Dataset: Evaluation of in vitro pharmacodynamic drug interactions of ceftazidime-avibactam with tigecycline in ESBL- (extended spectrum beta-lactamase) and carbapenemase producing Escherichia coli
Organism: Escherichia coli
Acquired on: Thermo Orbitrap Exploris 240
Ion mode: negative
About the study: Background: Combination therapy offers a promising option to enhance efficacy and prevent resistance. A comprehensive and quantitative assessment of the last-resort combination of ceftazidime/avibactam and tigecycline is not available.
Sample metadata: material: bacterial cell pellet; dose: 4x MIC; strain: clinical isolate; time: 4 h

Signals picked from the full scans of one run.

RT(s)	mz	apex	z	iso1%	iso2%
95	211.134	2.5e5	-	-	-
95	127.077	2.4e5	-	-	-
95	243.160	1.7e5	-	-	-
95	183.139	1.7e5	-	-	-
95	217.145	1.6e5	-	-	-
95	632.429	1.2e5	-	-	-
95	225.150	1.0e5	-	-	-
96	203.869	1.8e6	-	-	-
96	196.972	1.8e6	-	-	-
96	236.879	1.6e6	-	-	-
96	303.766	1.4e6	-	-	-
96	660.461	1.4e6	1	34	-
96	238.878	1.4e6	-	-	-
96	674.476	1.3e6	1	38	-
96	173.118	1.3e6	-	-	-
96	205.867	1.3e6	-	-	-
96	492.310	1.2e6	1	27	-
96	85.030	1.2e6	-	-	-
96	125.036	1.2e6	-	-	-
96	216.830	1.2e6	-	-	-
96	125.900	1.1e6	-	-	-
96	177.092	1.1e6	-	-	-
96	149.945	1.1e6	-	-	-
96	183.103	9.6e5	-	-	-
96	305.763	9.6e5	-	-	-
96	187.134	9.4e5	-	-	-
96	371.117	8.9e5	-	-	-
96	163.077	8.6e5	-	-	-
96	266.075	8.4e5	-	-	-
96	301.768	8.1e5	-	-	-
96	103.957	7.8e5	-	-	-
96	251.059	6.9e5	-	-	-
96	283.906	6.9e5	-	-	-
96	125.899	6.8e5	-	-	-
96	71.014	6.7e5	-	-	-
96	169.098	6.5e5	-	-	-
96	285.905	6.4e5	-	-	-
96	634.445	5.9e5	-	-	-
96	325.120	5.9e5	-	-	-
96	275.011	5.2e5	-	-	-
96	207.012	4.7e5	-	-	-
96	169.087	4.6e5	-	-	-
96	648.461	4.5e5	-	-	-
96	686.475	4.5e5	-	-	-
96	159.103	4.3e5	-	-	-
96	105.955	3.9e5	-	-	-
96	213.113	3.8e5	-	-	-
96	205.087	3.5e5	-	-	-
96	275.140	3.5e5	-	-	-
96	127.897	3.3e5	-	-	-
96	292.872	3.2e5	-	-	-
96	199.098	3.1e5	-	-	-
96	239.060	2.8e5	-	-	-
96	203.940	2.7e5	-	-	-
96	171.958	2.7e5	-	-	-
96	187.098	2.2e5	-	-	-
96	239.970	2.0e5	-	-	-
96	215.093	1.9e5	-	-	-
96	245.140	1.9e5	-	-	-
96	243.124	1.8e5	-	-	-
96	193.087	1.3e5	-	-	-
96	225.796	1.8e6	-	-	-
96	316.727	1.3e6	-	-	-
96	132.868	1.1e6	-	-	-
96	157.087	6.0e5	-	-	-
96	245.845	4.9e5	-	-	-
96	134.866	3.6e5	-	-	-
96	233.093	2.6e5	-	-	-
96	165.060	1.0e5	-	-	-
97	424.248	1.1e6	1	23	-
97	241.083	6.3e5	-	-	-
97	87.045	5.0e5	-	-	-
97	438.263	3.9e5	-	-	-
97	136.863	2.8e5	-	-	-
97	277.060	2.3e5	-	-	-
98	143.072	1.9e5	-	-	-
98	200.094	9.3e4	-	-	-
98	160.868	7.3e4	-	-	-
98	134.895	3.6e5	-	-	-
98	199.007	1.4e5	-	-	-
98	129.019	1.3e5	-	-	-
98	163.908	1.0e5	-	-	-
99	61.018	2.3e6	-	-	-
99	196.071	1.3e5	-	-	-
99	136.892	1.3e5	-	-	-
99	412.319	1.1e5	-	-	-
99	285.112	1.0e5	-	-	-
99	137.025	9.9e4	-	-	-
99	181.992	7.2e4	-	-	-
100	109.041	6.6e5	-	-	-
100	93.035	3.7e5	-	-	-
100	130.041	2.7e5	-	-	-
100	148.052	1.6e5	-	-	-
100	66.010	1.2e5	-	-	-
100	108.057	7.7e4	-	-	-
100	121.041	7.2e4	-	-	-
100	247.059	9.2e4	-	-	-
101	124.052	3.6e5	-	-	-
101	91.055	2.1e5	-	-	-
101	131.036	1.7e5	-	-	-
